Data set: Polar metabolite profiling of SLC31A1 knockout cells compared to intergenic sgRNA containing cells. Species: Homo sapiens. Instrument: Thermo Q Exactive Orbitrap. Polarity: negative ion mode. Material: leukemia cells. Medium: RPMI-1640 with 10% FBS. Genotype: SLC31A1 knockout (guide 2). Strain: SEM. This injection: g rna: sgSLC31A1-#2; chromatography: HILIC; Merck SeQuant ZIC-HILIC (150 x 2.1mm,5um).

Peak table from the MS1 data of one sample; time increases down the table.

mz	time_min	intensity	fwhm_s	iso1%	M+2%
126.020	8.74	1.4e5	28	-	-
315.035	8.74	1.4e5	12	-	-
378.036	8.74	1.1e5	9	-	-
98.743	8.74	9.2e4	20	-	-
332.031	8.74	8.9e4	9	-	-
152.989	8.76	9.6e5	274	-	-
790.942	8.76	7.8e5	12	-	-
276.987	8.76	6.5e5	30	-	-
351.038	8.76	5.3e5	14	15	57
371.047	8.76	4.3e5	8	-	-
323.043	8.76	4.1e5	14	-	-
394.992	8.76	3.3e5	31	-	-
561.970	8.76	3.3e5	12	-	-
394.938	8.76	2.7e5	9	-	-
625.951	8.76	2.6e5	12	-	-
136.892	8.76	2.6e5	25	-	-
168.030	8.76	2.2e5	13	-	-
426.954	8.76	2.1e5	58	-	-
792.940	8.76	2.0e5	13	-	-
429.089	8.76	1.8e5	7	-	-
315.072	8.76	1.4e5	10	-	-
350.042	8.76	1.4e5	17	-	-
168.836	8.76	1.4e5	15	-	-
164.836	8.76	1.4e5	5	-	-
406.009	8.76	1.3e5	14	-	-
349.039	8.76	1.3e5	13	-	-
391.069	8.76	1.2e5	15	-	-
156.996	8.76	1.2e5	15	-	-
172.830	8.76	1.1e5	9	-	-
135.895	8.76	1.1e5	5	-	-
398.967	8.76	1.0e5	9	-	-
363.074	8.76	1.0e5	6	-	-
334.991	8.76	8.9e4	10	-	-
323.026	8.76	8.6e4	13	-	-
201.040	8.78	8.1e5	16	13	-
197.808	8.78	5.6e5	9	-	-
199.805	8.78	3.0e5	10	-	-
108.004	8.78	2.5e5	38	-	-
136.863	8.78	2.2e5	23	-	-
350.975	8.78	2.1e5	45	-	-
125.024	8.78	2.1e5	16	-	-
407.064	8.78	1.9e5	9	-	-
379.088	8.78	1.6e5	24	-	-
184.986	8.78	1.6e5	19	-	-
335.026	8.78	1.3e5	6	-	-
166.014	8.78	1.3e5	20	-	-
322.047	8.78	1.2e5	8	-	-
108.992	8.78	1.2e5	16	-	-
345.047	8.78	1.0e5	7	-	-
179.995	8.78	9.6e4	14	-	-
192.988	8.78	9.6e4	8	-	-
195.811	8.80	4.9e5	10	-	-
305.051	8.80	2.8e5	15	-	-
343.052	8.80	2.5e5	13	-	-
82.954	8.80	2.2e5	8	-	-
197.999	8.80	2.0e5	18	-	-
103.999	8.80	1.5e5	35	-	-
360.971	8.80	1.2e5	6	-	-
273.025	8.80	1.1e5	17	-	-
100.988	8.80	9.2e4	8	-	-
393.067	8.80	8.4e4	13	-	-
157.014	8.82	3.2e5	10	-	-
183.030	8.82	1.9e5	12	-	-
325.041	8.82	1.8e5	12	-	-
153.990	8.82	1.7e5	13	-	-
213.040	8.82	1.7e5	20	-	-
137.024	8.82	1.5e5	27	-	-
398.956	8.82	1.2e5	16	-	-
264.983	8.82	8.4e4	9	-	-
154.062	8.83	8.0e5	10	-	-
308.099	8.83	6.3e5	12	14	-
197.977	8.83	5.1e5	21	-	-
197.979	8.83	4.0e5	10	-	-
379.069	8.83	3.2e5	15	-	-
341.052	8.83	2.3e5	10	-	-
351.074	8.83	2.3e5	20	-	-
359.047	8.83	1.7e5	10	-	-
281.051	8.83	1.2e5	16	-	-
399.078	8.83	1.2e5	9	-	-
309.046	8.83	1.1e5	9	-	-
367.032	8.83	1.1e5	7	-	-
195.030	8.83	8.8e4	16	-	-
295.885	8.85	1.3e6	32	9	69
118.051	8.85	6.8e5	10	-	-
391.088	8.85	5.3e5	12	-	-
123.061	8.85	5.2e5	12	-	-
223.036	8.85	3.5e5	12	-	-
193.014	8.85	3.1e5	12	-	-
155.035	8.85	2.2e5	13	-	-
349.078	8.85	2.0e5	23	-	-
341.036	8.85	2.0e5	10	-	-
299.880	8.85	2.0e5	36	-	-
409.079	8.85	1.8e5	17	-	-
361.078	8.85	1.3e5	19	-	-
395.083	8.85	1.2e5	16	-	-
395.064	8.85	9.0e4	7	-	-
231.062	8.87	8.8e5	10	13	-
149.024	8.87	3.0e5	12	-	-
242.080	8.87	2.5e5	10	-	-
345.995	8.87	1.5e5	7	-	-
